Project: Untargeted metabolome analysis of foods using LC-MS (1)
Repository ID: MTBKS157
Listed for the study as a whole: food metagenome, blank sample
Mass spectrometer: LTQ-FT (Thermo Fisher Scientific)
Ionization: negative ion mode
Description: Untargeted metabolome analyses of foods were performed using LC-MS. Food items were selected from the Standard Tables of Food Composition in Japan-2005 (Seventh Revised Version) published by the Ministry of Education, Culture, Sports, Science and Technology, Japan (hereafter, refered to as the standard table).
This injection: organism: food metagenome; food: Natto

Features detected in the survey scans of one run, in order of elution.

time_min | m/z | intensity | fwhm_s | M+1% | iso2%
44.08 | 613.834 | 7.5e4 | 18 | - | -
44.11 | 771.332 | 2.7e5 | 21 | 34 | 8
44.11 | 943.488 | 1.2e5 | 13 | 121 | -
44.11 | 1129.270 | 8.9e4 | 12 | 42 | -
44.11 | 1159.281 | 8.7e4 | 13 | 46 | -
44.11 | 269.046 | 6.5e4 | 18 | - | -
44.14 | 673.357 | 1.7e5 | 14 | 38 | -
44.14 | 382.178 | 1.0e5 | 18 | - | -
44.17 | 681.419 | 1.8e5 | 12 | 30 | -
44.17 | 495.225 | 1.7e5 | 13 | 18 | -
44.17 | 933.413 | 1.5e5 | 14 | 47 | -
44.17 | 661.271 | 1.2e5 | 16 | 27 | -
44.20 | 535.110 | 2.5e5 | 19 | 27 | -
44.20 | 313.214 | 1.0e5 | 14 | 18 | -
44.20 | 577.289 | 9.0e4 | 22 | 31 | -
44.20 | 641.388 | 7.8e4 | 14 | 32 | -
44.20 | 1278.548 | 5.9e4 | 13 | 52 | -
44.20 | 627.434 | 5.7e4 | 9 | - | -
44.26 | 597.147 | 8.2e4 | 16 | 29 | -
44.26 | 948.469 | 7.7e4 | 23 | - | -
44.26 | 613.827 | 7.5e4 | 25 | - | -
44.28 | 822.347 | 2.4e5 | 13 | 36 | 9
44.34 | 900.486 | 1.5e5 | 25 | 56 | 14
44.34 | 457.303 | 9.7e4 | 14 | 23 | -
44.34 | 923.530 | 6.5e4 | 9 | 49 | -
44.34 | 716.298 | 5.9e4 | 11 | - | -
44.38 | 842.451 | 2.6e5 | 11 | 50 | 12
44.38 | 936.467 | 1.4e5 | 11 | 78 | 13
44.38 | 485.298 | 8.4e4 | 23 | - | -
44.38 | 724.462 | 6.9e4 | 13 | - | -
44.38 | 1342.649 | 6.6e4 | 11 | 75 | -
44.38 | 1032.452 | 6.4e4 | 11 | 61 | -
44.38 | 727.316 | 6.4e4 | 32 | 40 | -
44.38 | 789.229 | 6.1e4 | 11 | - | -
44.41 | 925.892 | 2.3e5 | 25 | 90 | -
44.41 | 822.481 | 1.6e5 | 13 | 37 | -
44.41 | 753.457 | 1.3e5 | 13 | 59 | -
44.41 | 957.478 | 7.2e4 | 13 | 52 | -
44.41 | 542.263 | 6.5e4 | 18 | 32 | -
44.41 | 575.248 | 6.5e4 | 23 | 29 | -
